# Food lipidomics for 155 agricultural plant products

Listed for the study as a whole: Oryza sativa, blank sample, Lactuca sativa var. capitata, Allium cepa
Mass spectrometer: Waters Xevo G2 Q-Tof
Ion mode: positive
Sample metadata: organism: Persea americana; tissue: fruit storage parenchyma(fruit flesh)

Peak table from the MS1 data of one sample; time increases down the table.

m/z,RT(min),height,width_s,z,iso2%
244.1931,11.58,4.3e2,2,-,-
504.3222,11.58,4.2e2,5,-,-
851.7712,11.58,3.5e2,1,-,-
1194.1098,11.58,2.4e3,7,-,-
519.3044,11.58,7.1e2,4,-,-
1069.9605,11.58,5.2e2,2,-,-
416.3763,11.58,4.8e2,3,-,-
123.9336,11.58,3.6e2,2,-,-
177.0502,11.59,5.3e2,3,-,-
198.1597,11.59,4.2e2,3,-,-
428.3833,11.59,3.9e2,4,-,-
1070.9897,11.59,6.0e2,2,-,-
864.7840,11.60,6.2e2,2,-,-
111.0949,11.60,3.4e2,4,-,-
1031.9684,11.60,1.3e3,7,-,-
876.8011,11.60,1.1e3,4,-,-
485.4310,11.60,6.6e2,1,-,-
142.9406,11.60,5.2e2,4,-,-
875.8036,11.60,4.7e2,1,-,-
421.3292,11.60,4.6e2,6,-,-
995.9269,11.60,4.0e2,2,-,-
293.1767,11.61,7.1e2,3,-,-
116.1083,11.61,6.2e2,3,-,-
167.0318,11.61,5.5e2,1,-,-
1061.0062,11.61,3.6e2,1,-,-
309.2289,11.61,6.7e2,3,-,-
849.7858,11.61,5.5e2,2,-,-
519.2961,11.61,4.9e2,2,-,-
900.7885,11.62,3.6e2,4,-,-
478.3755,11.62,6.1e2,2,-,-
199.1663,11.62,5.2e2,4,-,-
124.0757,11.62,4.3e2,5,-,-
156.1406,11.62,4.2e2,2,-,-
1007.8932,11.63,1.0e3,6,1,-
128.1057,11.63,7.4e2,3,-,-
1029.9516,11.63,7.3e2,2,-,-
1033.9915,11.63,4.8e2,4,-,-
151.0973,11.63,4.1e2,5,-,-
1047.9298,11.63,4.0e2,2,-,-
794.7112,11.63,3.4e2,4,-,-
